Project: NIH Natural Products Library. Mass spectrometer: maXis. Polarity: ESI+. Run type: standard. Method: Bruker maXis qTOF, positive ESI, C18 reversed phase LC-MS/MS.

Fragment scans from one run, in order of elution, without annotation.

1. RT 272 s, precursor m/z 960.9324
{281.1094, 3}
{299.0900, 6}
{300.0946, 4}
{310.0733, 4}
{311.0888, 3}
{470.1446, 25}
{471.1503, 8}
{492.1256, 100}
{493.0661, 8}
{493.1289, 26}
{494.1357, 7}
{508.0892, 12}
{509.0959, 6}
{514.1072, 9}
{526.1027, 10}
{527.1198, 5}

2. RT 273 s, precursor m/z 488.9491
{124.0116, 19}
{128.0647, 20}
{130.0635, 22}
{144.0665, 23}
{152.0063, 19}
{172.0575, 19}
{174.0052, 27}
{175.0412, 18}
{206.0349, 19}
{229.8127, 21}
{264.0768, 26}
{267.0608, 37}
{269.0497, 24}
{272.0603, 18}
{280.0659, 25}
{284.0701, 41}
{284.8727, 27}
{299.0908, 53}
{300.0895, 21}
{316.0174, 18}
{323.0184, 37}
{341.0378, 33}
{342.0564, 19}
{346.8621, 18}
{357.8944, 18}
{359.0434, 37}
{364.0337, 32}
{371.0444, 18}
{376.0759, 18}
{377.0492, 40}
{399.0256, 19}
{405.0594, 21}
{407.0615, 30}
{424.1457, 20}
{425.0657, 59}
{470.1391, 100}

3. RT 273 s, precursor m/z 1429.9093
{363.8112, 4}
{470.1425, 14}
{471.1443, 4}
{492.1276, 100}
{493.1298, 34}
{494.1277, 9}
{508.0923, 6}
{514.1072, 12}
{526.0948, 6}

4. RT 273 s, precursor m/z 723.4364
{116.0744, 15}
{141.0543, 20}
{163.0439, 18}
{231.9326, 15}
{267.0185, 19}
{269.0387, 15}
{284.0597, 25}
{299.0901, 41}
{300.0889, 29}
{307.2934, 15}
{311.0928, 29}
{323.0151, 29}
{327.3902, 15}
{340.0268, 15}
{340.0973, 17}
{341.0429, 19}
{352.2091, 19}
{355.0160, 17}
{356.0518, 17}
{380.0410, 18}
{385.2359, 17}
{390.0518, 15}
{400.0396, 17}
{407.0642, 18}
{408.0673, 17}
{454.2773, 18}
{456.8090, 16}
{470.1400, 100}
{471.1333, 17}
{492.1221, 60}
{506.1193, 16}
{508.0874, 37}
{511.0880, 15}
{526.1057, 46}
{527.1106, 26}
{531.0911, 15}

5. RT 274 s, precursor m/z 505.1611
{117.0745, 100}
{128.0760, 85}
{137.0668, 77}
{139.0710, 74}
{153.0936, 74}
{184.0247, 68}
{230.0964, 75}
{263.1300, 70}
{266.0437, 64}
{267.0575, 75}
{272.0406, 96}
{285.0675, 68}
{289.0465, 77}
{297.0255, 77}
{299.0776, 74}
{305.3531, 66}
{319.1136, 70}
{322.0178, 79}
{341.0265, 87}
{344.0728, 74}
{346.0359, 64}
{348.2460, 68}
{359.0474, 79}
{362.8551, 64}
{363.0371, 85}
{364.0390, 66}
{364.0845, 70}
{364.8064, 66}
{400.0042, 77}
{410.0941, 66}
{415.4883, 100}
{422.2622, 70}
{427.4393, 89}
{430.2915, 81}
{431.0680, 100}
{486.5879, 94}

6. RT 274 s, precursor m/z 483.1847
{105.0683, 26}
{120.0695, 34}
{131.0863, 25}
{144.0627, 46}
{146.0629, 43}
{147.0691, 27}
{148.0422, 35}
{150.0528, 26}
{157.0342, 30}
{160.0864, 100}
{161.0846, 35}
{163.0262, 37}
{163.0770, 32}
{174.0526, 40}
{175.1280, 25}
{204.0767, 26}
{204.0997, 36}
{205.0867, 50}
{242.0553, 30}
{243.1124, 30}
{246.0893, 33}
{252.0465, 26}
{254.7172, 31}
{260.0784, 26}
{262.1059, 29}
{269.0496, 36}
{269.0746, 28}
{285.0709, 28}
{288.1228, 35}
{288.2384, 37}
{289.1199, 25}
{299.0895, 25}
{360.1079, 28}
{469.8494, 25}
{470.1539, 54}
{471.1508, 44}

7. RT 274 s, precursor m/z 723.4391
{138.0706, 36}
{240.8584, 47}
{252.0781, 30}
{259.2894, 31}
{284.0674, 27}
{286.8850, 36}
{299.0984, 42}
{312.0882, 31}
{325.1146, 44}
{343.0510, 30}
{343.1689, 28}
{360.3762, 36}
{398.0760, 53}
{422.0537, 45}
{422.0823, 29}
{426.1442, 29}
{445.1607, 30}
{453.7853, 31}
{455.1006, 31}
{463.0835, 26}
{470.1402, 100}
{471.1553, 35}
{472.1689, 33}
{492.1274, 47}
{493.1065, 29}
{493.1361, 53}
{497.1195, 39}
{508.0976, 52}
{508.8318, 29}
{514.1138, 28}
{526.1001, 54}
{528.0818, 30}
{528.1139, 37}
{576.1311, 33}
{640.1094, 35}
{676.0706, 29}

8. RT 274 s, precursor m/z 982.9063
{240.8492, 9}
{311.0835, 10}
{328.0351, 11}
{339.0850, 12}
{343.0494, 12}
{359.0474, 10}
{384.6931, 11}
{407.9366, 11}
{415.8535, 12}
{430.1140, 14}
{470.1362, 9}
{492.1444, 35}
{493.1337, 10}
{500.0971, 14}
{507.0958, 8}
{508.0957, 10}
{509.0967, 9}
{514.1030, 100}
{514.1702, 8}
{514.2082, 11}
{515.1053, 30}
{515.2042, 12}
{516.1201, 11}
{526.1143, 18}
{539.1018, 9}
{594.1411, 9}
{620.0171, 10}
{628.1363, 10}
{651.0475, 11}
{690.0733, 10}
{693.5964, 12}
{748.1075, 8}
{865.2166, 9}
{874.2144, 8}
{944.9587, 11}
{963.0995, 9}

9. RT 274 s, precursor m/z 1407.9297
{99.0371, 32}
{281.0460, 33}
{299.0975, 40}
{333.1447, 34}
{343.0546, 33}
{378.1359, 31}
{393.2461, 26}
{395.2220, 37}
{422.7941, 31}
{441.2598, 37}
{469.4827, 34}
{469.9486, 42}
{470.1456, 89}
{471.1462, 36}
{487.8311, 30}
{514.1105, 100}
{575.0806, 40}
{599.0607, 37}
{601.9774, 32}
{729.9876, 33}
{785.0191, 36}
{909.4406, 33}
{919.0451, 30}
{933.3882, 25}
{936.2239, 32}
{1000.1691, 42}
{1006.2335, 31}
{1010.6070, 27}
{1067.0586, 36}
{1115.2125, 31}
{1135.1807, 34}
{1176.1740, 34}
{1321.1520, 43}
{1321.2172, 29}
{1343.2135, 34}
{1405.7365, 33}

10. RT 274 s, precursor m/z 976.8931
{163.9983, 36}
{164.9172, 27}
{182.2094, 26}
{210.0423, 40}
{213.0587, 30}
{226.9554, 39}
{259.9147, 29}
{266.9274, 33}
{289.2124, 25}
{350.9663, 37}
{352.2539, 40}
{362.0632, 31}
{378.9878, 33}
{425.0848, 48}
{435.7667, 24}
{492.1276, 39}
{503.1443, 54}
{504.1376, 26}
{508.1013, 30}
{509.0742, 31}
{509.8289, 27}
{514.1024, 27}
{515.9047, 30}
{526.0976, 100}
{577.0582, 25}
{622.3683, 29}
{641.4344, 25}
{644.2199, 29}
{662.0884, 34}
{732.8242, 25}
{776.7933, 25}
{785.0861, 25}
{790.0850, 25}
{792.9520, 36}
{847.9805, 26}
{899.5344, 29}

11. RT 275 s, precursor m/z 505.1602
{148.0531, 64}
{155.0701, 57}
{171.0873, 64}
{175.0359, 90}
{213.0617, 81}
{215.2315, 62}
{224.9003, 62}
{242.0426, 69}
{243.0504, 59}
{252.8403, 67}
{256.2953, 91}
{276.0901, 66}
{283.1521, 59}
{285.0744, 60}
{286.3460, 74}
{287.0942, 74}
{340.9017, 100}
{344.0287, 60}
{351.8619, 69}
{372.2378, 67}
{377.0493, 78}
{387.8774, 74}
{390.2564, 66}
{393.1398, 62}
{406.0576, 62}
{407.9971, 60}
{420.7832, 57}
{424.0516, 64}
{429.2767, 67}
{437.2431, 85}
{438.7759, 71}
{453.1032, 64}
{456.5115, 67}
{479.3232, 62}
{493.0411, 67}
{498.3008, 67}

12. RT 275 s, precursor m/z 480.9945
{99.0074, 13}
{106.0662, 15}
{120.0420, 23}
{133.1022, 11}
{146.0588, 100}
{146.0908, 10}
{146.9509, 13}
{147.0402, 14}
{147.0619, 24}
{148.0361, 23}
{156.0444, 11}
{159.0792, 27}
{160.0860, 92}
{162.0497, 11}
{164.0698, 11}
{172.0835, 10}
{174.0547, 38}
{175.0728, 10}
{176.0806, 10}
{189.0886, 32}
{202.0520, 13}
{204.0768, 30}
{205.0827, 29}
{206.0893, 14}
{215.0680, 12}
{217.0850, 22}
{229.0772, 11}
{245.0809, 22}
{260.9587, 15}
{262.1079, 44}
{263.1133, 29}
{288.1211, 38}
{289.1107, 12}
{360.0983, 25}
{379.0616, 12}
{390.1503, 13}

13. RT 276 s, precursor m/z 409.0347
{97.1037, 50}
{107.0603, 100}
{134.9963, 13}
{135.0565, 40}
{136.0598, 32}
{154.0235, 40}
{172.9174, 34}
{190.0674, 39}
{218.0587, 44}
{231.0636, 30}
{232.0631, 39}
{248.1124, 48}
{253.9207, 35}
{259.1004, 31}
{264.9930, 43}
{275.1252, 34}
{277.7394, 26}
{290.1237, 44}
{353.1085, 34}
{360.2479, 20}
{368.9810, 39}
{394.2929, 43}

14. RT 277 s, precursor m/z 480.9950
{117.0873, 19}
{120.0454, 20}
{132.0531, 24}
{133.0791, 19}
{146.0602, 66}
{148.0457, 17}
{149.0427, 18}
{150.0497, 19}
{158.9252, 16}
{159.0794, 24}
{160.0856, 100}
{161.0588, 17}
{161.9909, 20}
{174.0549, 17}
{176.0770, 19}
{177.0850, 21}
{189.0916, 17}
{190.1111, 18}
{198.0947, 28}
{201.9613, 20}
{204.0759, 19}
{205.0874, 21}
{217.0879, 58}
{226.0776, 18}
{232.7546, 17}
{241.1067, 48}
{242.1157, 22}
{245.0807, 33}
{255.7918, 18}
{262.1086, 43}
{263.1138, 17}
{272.8781, 19}
{288.1221, 23}
{289.1102, 46}
{342.0967, 17}
{360.1054, 30}

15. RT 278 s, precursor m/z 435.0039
{97.1015, 45}
{130.0664, 32}
{131.0776, 54}
{132.0798, 50}
{144.0804, 34}
{145.0698, 55}
{145.9919, 33}
{146.0668, 100}
{147.0748, 44}
{151.9431, 55}
{154.0998, 44}
{155.0648, 36}
{157.0763, 37}
{158.0810, 39}
{170.0917, 50}
{172.0962, 37}
{175.0712, 48}
{184.9598, 39}
{188.0747, 43}
{190.0615, 48}
{191.0766, 72}
{192.0726, 59}
{200.0964, 46}
{203.0742, 52}
{219.0701, 55}
{223.0055, 34}
{240.9075, 49}
{264.8856, 36}
{283.9693, 39}
{294.8783, 51}
{301.0760, 69}
{364.1599, 33}
{379.1422, 50}
{389.1476, 32}
{390.1691, 38}
{432.2748, 35}

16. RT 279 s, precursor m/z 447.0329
{121.0616, 64}
{149.0087, 47}
{198.9637, 33}
{199.9103, 100}
{213.2039, 71}
{227.8857, 65}
{233.8110, 8}
{236.9669, 71}
{240.2287, 23}
{249.1635, 59}
{253.1599, 27}
{352.8517, 55}
{366.6981, 79}
{388.2339, 74}
{399.7454, 67}
{411.1869, 8}
{427.9537, 8}
{445.2534, 58}
{445.3075, 38}

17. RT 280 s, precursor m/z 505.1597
{167.9366, 54}
{219.1028, 100}
{251.1877, 48}
{261.0324, 29}
{289.7947, 10}
{290.8188, 83}
{301.1144, 10}
{332.8286, 58}
{344.9002, 69}
{345.9248, 29}
{371.1554, 65}
{373.8712, 98}
{390.1539, 25}
{412.7502, 52}
{422.1435, 58}
{422.2253, 73}
{428.8468, 58}
{447.1700, 46}
{449.1461, 63}
{459.9749, 98}
{460.7692, 10}
{463.2975, 21}
{468.8791, 40}
{470.2980, 10}
{503.3130, 94}

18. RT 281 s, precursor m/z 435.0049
{117.0723, 37}
{118.0628, 31}
{130.0647, 94}
{135.1420, 40}
{142.0686, 38}
{144.0822, 100}
{145.0606, 32}
{146.0607, 93}
{149.0889, 29}
{155.0527, 36}
{156.0729, 32}
{157.0741, 30}
{160.0992, 38}
{160.1194, 43}
{170.0589, 30}
{171.0932, 72}
{172.0913, 33}
{175.8715, 40}
{188.0710, 33}
{189.0671, 36}
{190.0633, 71}
{191.0718, 64}
{194.1943, 33}
{200.0940, 33}
{203.0755, 41}
{231.0575, 49}
{232.0660, 33}
{248.0903, 39}
{249.0694, 36}
{250.1794, 38}
{273.1019, 37}
{331.9615, 31}
{339.0300, 37}
{348.0492, 36}
{356.0443, 33}
{389.1485, 29}

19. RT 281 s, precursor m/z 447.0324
{160.0917, 91}
{191.1169, 85}
{202.9412, 72}
{214.1436, 83}
{233.0798, 91}
{250.1825, 91}
{261.9852, 74}
{263.1817, 87}
{271.9979, 41}
{284.8424, 91}
{301.0903, 100}
{302.0719, 61}
{304.2308, 63}
{335.3497, 80}
{366.8583, 44}
{429.1734, 59}
{429.2930, 46}

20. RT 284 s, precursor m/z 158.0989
{115.9703, 100}
{124.9743, 49}
{130.0681, 45}

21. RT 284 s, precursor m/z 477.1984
{103.8986, 11}
{130.0681, 12}
{132.0801, 11}
{150.0554, 13}
{154.0903, 12}
{154.9735, 15}
{156.0755, 11}
{159.1012, 14}
{164.9250, 17}
{168.8122, 5}
{184.9440, 9}
{189.9440, 15}
{233.0709, 9}
{236.0550, 15}
{249.9813, 13}
{250.1772, 100}
{251.1809, 28}
{253.1095, 7}
{253.8890, 5}
{277.0964, 13}
{285.0107, 13}
{291.9709, 13}
{299.0634, 6}
{311.1294, 13}
{314.3569, 9}
{359.1270, 11}
{367.0454, 12}
{394.1627, 8}
{421.2448, 16}
{457.2561, 8}
{475.3211, 13}

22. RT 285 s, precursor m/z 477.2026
{98.8788, 8}
{106.8795, 9}
{123.1621, 14}
{192.0344, 9}
{236.8078, 7}
{240.9050, 11}
{248.7179, 17}
{249.8555, 11}
{250.0254, 11}
{250.1778, 100}
{250.8096, 17}
{251.1797, 20}
{253.1696, 10}
{266.1381, 11}
{277.1891, 15}
{278.9083, 6}
{287.0673, 9}
{291.9335, 9}
{304.0540, 8}
{312.8026, 13}
{339.1989, 9}
{350.0016, 12}
{392.0436, 11}
{405.1719, 15}
{417.3121, 7}
{475.3186, 12}

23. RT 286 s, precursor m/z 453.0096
{96.1332, 23}
{118.0714, 34}
{119.0878, 31}
{120.0432, 82}
{136.0736, 34}
{146.0602, 100}
{147.0770, 38}
{148.0699, 35}
{150.0571, 31}
{159.0817, 32}
{160.0890, 30}
{161.0701, 33}
{173.1371, 25}
{174.0569, 28}
{174.0916, 29}
{176.0839, 28}
{186.9220, 26}
{189.0532, 24}
{189.0930, 37}
{191.1057, 26}
{201.0374, 26}
{205.0774, 46}
{206.0981, 38}
{217.0936, 40}
{218.0874, 33}
{241.0899, 25}
{245.0815, 81}
{246.0941, 32}
{246.9472, 32}
{251.0866, 28}
{251.1812, 23}
{262.1076, 25}
{288.1255, 89}
{324.2142, 23}
{332.0990, 25}
{360.1038, 36}

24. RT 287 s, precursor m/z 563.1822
{117.8379, 67}
{133.0813, 87}
{141.1724, 72}
{163.1963, 72}
{184.8868, 50}
{211.0760, 52}
{215.1231, 76}
{236.1005, 44}
{265.0931, 72}
{268.1916, 100}
{273.1762, 78}
{275.1645, 76}
{280.0923, 69}
{295.1143, 65}
{296.9669, 89}
{298.0621, 69}
{302.1547, 50}
{327.0550, 57}
{337.0876, 70}
{344.2202, 74}
{357.9693, 56}
{367.8421, 94}
{404.9069, 74}
{409.8398, 54}
{414.8558, 67}
{417.7425, 82}
{447.7044, 67}
{447.8560, 59}
{455.7627, 74}
{471.0317, 46}
{480.3121, 74}
{516.7182, 56}
{553.1426, 57}
{554.1261, 78}
{556.2551, 48}
{559.8331, 57}

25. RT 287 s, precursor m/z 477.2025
{110.1091, 16}
{180.9996, 18}
{181.9300, 15}
{182.0589, 13}
{187.0717, 18}
{189.0204, 13}
{196.0345, 16}
{207.9848, 8}
{218.0757, 15}
{248.9686, 11}
{249.1508, 17}
{250.1758, 100}
{250.2327, 20}
{250.7619, 19}
{251.1181, 5}
{251.1809, 52}
{262.0365, 10}
{269.7996, 8}
{274.1090, 15}
{283.1718, 19}
{321.1526, 14}
{349.7739, 12}
{475.2614, 9}

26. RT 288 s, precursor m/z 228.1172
{95.0862, 100}
{97.0703, 38}
{97.9921, 49}
{107.0469, 52}
{107.0873, 47}
{133.0653, 42}
{133.1067, 47}
{146.0979, 35}
{166.9498, 36}
{170.0815, 35}
{176.0747, 43}
{177.0162, 30}
{178.0982, 42}
{178.1195, 16}
{193.9890, 44}
{200.9415, 33}
{204.0626, 40}
{205.0669, 36}
{212.0865, 39}
{212.1068, 39}

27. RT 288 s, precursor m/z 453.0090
{99.0121, 30}
{116.0494, 24}
{120.0437, 25}
{121.0627, 22}
{130.0727, 46}
{136.0811, 26}
{143.0717, 33}
{146.0590, 100}
{147.0695, 39}
{148.0688, 22}
{158.0842, 24}
{159.0850, 36}
{160.0963, 25}
{161.0929, 37}
{163.0718, 24}
{170.0628, 24}
{171.0653, 24}
{172.0948, 31}
{176.0829, 45}
{186.0795, 24}
{188.0683, 25}
{189.0869, 62}
{199.0882, 22}
{200.0763, 33}
{204.0779, 40}
{205.0831, 65}
{206.0876, 22}
{212.0343, 22}
{217.0883, 74}
{228.0871, 25}
{232.1053, 22}
{245.0795, 55}
{262.1107, 88}
{288.1191, 60}
{360.1025, 32}
{361.1018, 22}

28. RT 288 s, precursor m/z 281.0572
{104.0202, 37}
{105.0720, 100}
{120.0149, 34}
{133.0642, 62}
{134.0659, 30}
{134.9569, 26}
{135.0517, 37}
{146.0233, 29}
{146.0835, 10}
{146.8904, 12}
{148.0578, 8}
{176.1196, 17}
{179.0504, 32}
{180.9569, 36}

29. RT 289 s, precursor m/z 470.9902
{120.0237, 57}
{127.9949, 49}
{130.0672, 49}
{133.0952, 55}
{144.0460, 46}
{144.0846, 48}
{146.0595, 49}
{156.0158, 47}
{157.0916, 58}
{159.0948, 49}
{163.0363, 43}
{169.0527, 42}
{171.0902, 100}
{188.0734, 96}
{191.0977, 43}
{197.0278, 79}
{197.0377, 74}
{214.0155, 59}
{215.0008, 49}
{215.0508, 90}
{216.0469, 49}
{217.0451, 44}
{223.0654, 59}
{241.0469, 49}
{245.0608, 45}
{277.0383, 43}
{303.0413, 57}
{312.0918, 47}
{334.7050, 53}
{376.1029, 46}
{393.1278, 53}
{403.1670, 49}
{404.1722, 47}
{406.1898, 45}
{419.1312, 79}
{450.1714, 44}

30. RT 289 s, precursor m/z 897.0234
{130.0667, 15}
{131.0697, 4}
{144.0802, 4}
{146.0586, 6}
{159.0927, 12}
{170.0596, 6}
{171.0907, 7}
{173.1032, 3}
{188.0705, 25}
{189.0892, 5}
{199.0878, 6}
{200.0934, 8}
{201.0948, 3}
{205.0878, 6}
{206.1008, 3}
{217.0907, 3}
{245.0840, 7}
{262.1057, 7}
{385.1559, 4}
{386.1411, 3}
{403.1650, 47}
{404.1685, 11}
{431.1607, 6}
{449.1703, 100}
{450.1723, 26}
{451.1716, 5}

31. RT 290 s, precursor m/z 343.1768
{95.0883, 14}
{105.0683, 20}
{107.0482, 28}
{109.0986, 29}
{130.9935, 26}
{131.0482, 29}
{134.0706, 22}
{137.0599, 31}
{137.1484, 8}
{166.1591, 32}
{169.8507, 27}
{174.9674, 25}
{183.1779, 35}
{199.1345, 35}
{216.8931, 19}
{225.8832, 20}
{234.0653, 30}
{240.2321, 100}
{240.2627, 44}
{241.2411, 32}
{242.0677, 9}
{242.2350, 29}
{242.7680, 14}
{242.8394, 8}
{270.1301, 33}
{326.1957, 10}

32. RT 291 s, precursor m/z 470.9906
{109.9901, 23}
{128.0556, 29}
{130.0598, 36}
{131.0663, 23}
{132.0776, 30}
{144.0768, 38}
{146.0604, 39}
{159.0923, 41}
{170.0598, 38}
{171.0950, 37}
{186.0170, 24}
{188.0712, 21}
{189.0917, 28}
{190.1330, 26}
{197.0379, 100}
{198.0354, 21}
{200.0969, 21}
{215.0469, 57}
{216.0520, 21}
{217.0394, 23}
{217.0860, 21}
{218.0904, 26}
{219.0320, 26}
{222.0200, 22}
{227.0769, 23}
{232.0810, 25}
{239.0561, 25}
{257.0602, 24}
{285.0680, 29}
{294.0698, 25}
{296.1855, 23}
{299.0923, 24}
{303.0756, 22}
{332.0752, 21}
{404.1743, 37}
{469.2754, 27}

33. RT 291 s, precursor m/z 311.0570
{103.0543, 56}
{103.1179, 8}
{104.0547, 6}
{106.0107, 7}
{111.8620, 15}
{115.0161, 20}
{117.0657, 22}
{122.0314, 15}
{131.0486, 100}
{131.1073, 9}
{132.0456, 17}
{133.0490, 17}
{135.0771, 18}
{137.0597, 21}
{141.1298, 24}
{145.8958, 10}
{146.9676, 20}
{161.0625, 14}
{162.0694, 13}
{163.0692, 19}
{165.0576, 12}
{177.0982, 21}
{204.0028, 17}
{205.0876, 15}
{259.0200, 14}
{290.7983, 11}
{293.2710, 5}

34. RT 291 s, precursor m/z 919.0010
{181.0705, 4}
{285.0716, 7}
{403.1669, 6}
{449.1665, 8}
{471.1516, 100}
{472.1582, 40}
{473.1559, 6}
{505.1285, 7}
{506.1303, 4}
{677.9805, 4}
{789.9940, 4}

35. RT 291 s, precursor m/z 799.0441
{142.0606, 8}
{144.0769, 7}
{150.0722, 6}
{173.0821, 7}
{177.0214, 8}
{181.0760, 6}
{188.0726, 7}
{203.0702, 13}
{222.0289, 9}
{252.7134, 7}
{252.8621, 7}
{285.0759, 17}
{287.0533, 9}
{297.8079, 7}
{337.2181, 7}
{351.1564, 100}
{352.1562, 29}
{400.1392, 7}
{401.1237, 7}
{404.1792, 6}
{417.0797, 8}
{449.1728, 12}
{463.8200, 8}
{471.1519, 93}
{471.3860, 7}
{472.1520, 16}
{472.9429, 6}
{473.1571, 15}
{487.1268, 12}
{487.2111, 6}
{497.1501, 7}
{505.1127, 9}
{505.1442, 13}
{506.1386, 8}
{507.1357, 7}
{736.9510, 6}

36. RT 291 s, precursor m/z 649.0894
{125.8289, 7}
{133.0882, 5}
{159.0432, 6}
{162.7999, 7}
{173.0586, 5}
{203.0686, 6}
{206.0290, 8}
{217.1069, 5}
{219.7690, 8}
{243.8202, 7}
{253.8886, 6}
{296.2506, 5}
{305.1755, 8}
{319.1916, 6}
{321.1457, 73}
{321.2501, 6}
{322.1505, 18}
{322.2104, 6}
{323.1532, 6}
{323.2223, 8}
{351.1563, 100}
{352.1573, 36}
{353.1603, 9}
{367.0219, 7}
{367.1515, 7}
{373.1017, 6}
{390.1143, 5}
{399.1047, 5}
{496.1521, 6}
{504.1193, 6}
{505.1431, 5}
{538.0805, 6}
{543.0781, 7}
{595.0627, 6}
{609.2206, 7}
{632.3477, 5}

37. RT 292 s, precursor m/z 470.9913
{118.0713, 27}
{130.0668, 40}
{132.0592, 27}
{132.0818, 27}
{142.0647, 27}
{144.0788, 44}
{158.0813, 55}
{159.0822, 49}
{168.0111, 29}
{170.0614, 25}
{171.0897, 25}
{181.0772, 24}
{189.0860, 40}
{190.1164, 25}
{197.0370, 83}
{198.0459, 26}
{199.0880, 24}
{205.0843, 47}
{213.0351, 27}
{215.0493, 100}
{216.0512, 34}
{218.0961, 30}
{223.0858, 29}
{226.2390, 26}
{244.3051, 26}
{245.0815, 44}
{249.0815, 24}
{255.0536, 25}
{257.0664, 29}
{258.0406, 26}
{263.0618, 25}
{272.1451, 24}
{285.0744, 94}
{333.0860, 32}
{350.1348, 25}
{420.1387, 43}

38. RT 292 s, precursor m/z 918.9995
{188.0802, 3}
{227.0779, 3}
{236.9543, 3}
{285.0682, 8}
{286.0725, 5}
{307.2789, 3}
{403.1670, 4}
{433.9427, 4}
{449.1715, 6}
{450.1774, 4}
{471.1498, 100}
{472.1518, 42}
{473.1608, 11}
{473.2586, 3}
{487.1112, 4}
{505.1382, 3}
{506.1324, 3}
{565.9605, 5}
{677.9737, 8}
{678.9498, 3}
{789.9878, 11}
{790.0623, 5}
{790.9925, 4}

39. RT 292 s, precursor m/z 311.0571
{103.0535, 80}
{104.0526, 21}
{105.0676, 19}
{106.0701, 15}
{115.0545, 19}
{121.0636, 16}
{122.0313, 17}
{131.0492, 100}
{132.0546, 22}
{133.0583, 14}
{137.0654, 23}
{143.1371, 14}
{143.9908, 11}
{157.0738, 15}
{161.0927, 17}
{163.0703, 18}
{165.0268, 21}
{165.0524, 18}
{183.0779, 18}
{205.0843, 8}
{213.0583, 14}
{216.0259, 21}
{231.0329, 16}
{276.0432, 14}

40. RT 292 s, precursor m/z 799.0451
{159.0932, 6}
{164.0779, 7}
{171.9370, 5}
{184.0676, 7}
{188.0706, 7}
{189.0723, 5}
{203.0694, 5}
{228.1078, 5}
{285.0718, 7}
{286.0862, 5}
{303.0734, 5}
{315.7374, 5}
{334.2094, 6}
{351.1544, 96}
{351.2865, 5}
{352.1580, 17}
{367.1181, 5}
{379.8827, 5}
{403.1530, 5}
{404.1563, 6}
{427.1465, 5}
{427.6938, 7}
{449.1628, 7}
{449.6518, 6}
{450.0993, 6}
{471.1527, 100}
{472.1565, 21}
{473.1385, 7}
{487.1108, 10}
{488.1198, 10}
{492.1257, 5}
{504.9818, 5}
{505.1284, 16}
{507.1443, 6}
{554.9553, 5}
{570.2644, 5}
